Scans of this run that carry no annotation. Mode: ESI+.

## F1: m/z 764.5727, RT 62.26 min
mz: 184.0546, 266.2913, 292.3578, 294.3163, 465.4786, 467.4800, 491.4742, 508.5316, 575.5770, 578.7042, 579.6689, 677.7374, 701.9041, 705.1022, 706.8763, 707.5980, 708.6713, 718.8190, 729.7267, 745.7816, 746.7930, 747.7732
rel. int.: 48, 71, 25, 28, 23, 42, 100, 8, 33, 11, 53, 9, 8, 9, 10, 9, 27, 8, 15, 33, 39, 33

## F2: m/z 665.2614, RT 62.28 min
mz: 264.2594, 265.2796, 282.2365, 283.3001, 300.2643, 406.4497, 424.4242, 425.4481, 552.3769, 553.4069, 606.7686, 607.6456, 608.4874, 609.4877, 616.7031, 617.7516, 618.7789, 628.6800, 629.6985, 646.7345, 647.7081, 648.7094
rel. int.: 13, 6, 24, 5, 18, 5, 15, 5, 15, 8, 5, 14, 95, 68, 5, 65, 18, 13, 14, 100, 62, 5

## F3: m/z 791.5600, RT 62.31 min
mz: 184.0452, 185.0080, 186.0492, 605.8605, 606.6904, 773.9056
rel. int.: 52, 19, 7, 7, 100, 11

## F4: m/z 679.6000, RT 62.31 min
mz: 510.2843, 511.2885, 565.3460, 566.3463, 567.3498, 622.4076, 623.4120
rel. int.: 5, 8, 5, 44, 100, 15, 72

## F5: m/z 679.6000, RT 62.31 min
mz: 566.4797, 567.4443, 621.7587, 622.6660, 623.5032, 661.7831
rel. int.: 4, 9, 4, 27, 100, 5

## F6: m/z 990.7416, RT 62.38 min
mz: 283.2178, 309.3838, 388.2415, 402.2125, 404.2436, 430.4861, 433.4758, 547.7508, 561.6974, 575.6250, 595.6708, 631.6656, 652.5568, 689.7479, 794.8888, 814.7073, 930.9176, 934.8792, 947.0015, 958.7845, 972.9355, 973.8425
rel. int.: 8, 16, 10, 10, 10, 15, 8, 13, 8, 8, 9, 16, 8, 10, 9, 10, 13, 11, 11, 18, 100, 8

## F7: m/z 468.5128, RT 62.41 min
mz: 109.0849, 127.1530, 213.2609, 300.3520, 310.3253, 314.3625, 315.0585, 408.7059
rel. int.: 9, 11, 11, 11, 5, 100, 5, 5

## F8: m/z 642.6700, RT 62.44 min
mz: 264.2682, 296.3308, 297.3341, 298.3370, 300.3214, 438.4953, 469.4804, 470.4830, 483.4961, 484.4988, 497.5119, 498.5142, 511.5268, 512.5295, 525.5432, 526.5461, 539.5591, 540.5610, 553.5742, 554.5771, 568.5939, 624.6555
rel. int.: 23, 65, 100, 39, 16, 14, 58, 64, 62, 76, 50, 80, 39, 71, 37, 79, 30, 77, 23, 57, 19, 93

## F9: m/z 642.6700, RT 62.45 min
mz: 296.3656, 298.3577, 451.6763, 466.7017, 480.6833, 482.7092, 511.6661, 512.6261, 524.7355, 525.6470, 526.6671, 539.6481, 540.6498, 553.6627, 554.6572, 586.6389, 606.8304, 623.7918, 624.7806, 625.7084
rel. int.: 13, 7, 5, 4, 4, 5, 10, 13, 4, 11, 11, 11, 11, 6, 7, 21, 4, 43, 100, 4

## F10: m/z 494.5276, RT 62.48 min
mz: 256.2484, 284.2966, 294.2886, 300.3398, 340.3536, 368.3784, 396.4429, 436.5298, 439.2444, 452.5541, 458.6540, 477.5570
rel. int.: 19, 12, 7, 15, 35, 12, 100, 15, 43, 11, 10, 28

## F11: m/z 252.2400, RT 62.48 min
mz: 138.1003, 140.1764, 153.1338, 155.0861, 180.1620, 180.7856, 195.2191
rel. int.: 27, 21, 32, 6, 100, 7, 11

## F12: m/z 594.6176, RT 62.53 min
mz: 267.2509, 295.3264, 296.3331, 310.3148, 323.3634, 338.3964, 538.5418, 576.7216, 577.7106
rel. int.: 6, 10, 4, 5, 6, 5, 7, 100, 25

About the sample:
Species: Homo sapiens
Instrument: LTQ Orbitrap Velos
Sample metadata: treatment: mock infection; time: 36 h; method: lipidomics LC-MS/MS positive mode, HSS T3 column, LTQ Orbitrap Velos; material: primary human airway epithelial cells
Title: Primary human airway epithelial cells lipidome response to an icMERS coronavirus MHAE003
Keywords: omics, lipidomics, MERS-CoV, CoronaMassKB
